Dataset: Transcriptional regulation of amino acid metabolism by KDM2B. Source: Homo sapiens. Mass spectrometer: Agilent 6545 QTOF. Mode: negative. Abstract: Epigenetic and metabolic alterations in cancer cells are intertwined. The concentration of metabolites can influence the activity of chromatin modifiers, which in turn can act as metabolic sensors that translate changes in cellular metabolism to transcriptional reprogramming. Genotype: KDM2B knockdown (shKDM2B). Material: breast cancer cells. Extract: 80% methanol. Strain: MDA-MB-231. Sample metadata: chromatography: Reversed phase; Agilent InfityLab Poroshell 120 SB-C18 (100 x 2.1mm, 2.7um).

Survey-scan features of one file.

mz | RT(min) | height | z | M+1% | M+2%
452.0488 | 1.24 | 1.0e5 | - | - | -
508.8664 | 1.24 | 1.0e5 | - | - | -
163.0235 | 1.24 | 1.0e5 | - | - | -
326.1091 | 1.25 | 4.3e5 | - | - | -
483.9403 | 1.25 | 3.8e5 | - | - | -
256.8763 | 1.25 | 3.5e5 | - | - | -
232.9019 | 1.25 | 3.5e5 | - | - | -
696.7635 | 1.25 | 2.9e5 | - | - | -
405.0912 | 1.25 | 2.9e5 | - | - | -
225.0611 | 1.25 | 2.8e5 | - | - | -
516.8020 | 1.25 | 2.7e5 | - | - | -
212.0226 | 1.25 | 2.2e5 | - | - | -
207.0435 | 1.25 | 2.2e5 | - | - | -
516.9503 | 1.25 | 2.0e5 | - | - | -
377.0855 | 1.25 | 2.0e5 | - | - | -
374.8605 | 1.25 | 1.8e5 | - | - | -
478.8272 | 1.25 | 1.8e5 | - | - | -
432.8201 | 1.25 | 1.6e5 | - | - | -
316.9097 | 1.25 | 1.6e5 | - | - | -
563.8816 | 1.25 | 1.6e5 | - | - | -
193.9984 | 1.25 | 1.2e5 | - | - | -
306.9683 | 1.25 | 1.1e5 | - | - | -
119.9747 | 1.25 | 1.1e5 | - | - | -
550.7833 | 1.25 | 7.8e4 | - | - | -
247.0568 | 1.26 | 3.8e5 | - | - | -
652.8009 | 1.26 | 3.2e5 | - | - | -
136.0321 | 1.26 | 3.0e5 | - | - | -
323.0789 | 1.26 | 2.2e5 | - | - | -
468.7784 | 1.26 | 2.0e5 | - | - | -
365.0729 | 1.26 | 1.9e5 | - | - | -
536.7874 | 1.26 | 1.8e5 | - | - | -
345.0886 | 1.26 | 1.5e5 | - | - | -
282.0653 | 1.26 | 1.5e5 | - | - | -
152.0011 | 1.26 | 1.3e5 | - | - | -
380.0424 | 1.26 | 1.1e5 | - | - | -
494.8205 | 1.26 | 1.1e5 | - | - | -
300.0490 | 1.27 | 3.2e5 | - | - | -
416.8284 | 1.27 | 1.6e5 | - | - | -
427.0731 | 1.27 | 1.2e5 | - | - | -
596.7434 | 1.27 | 1.0e5 | - | - | -
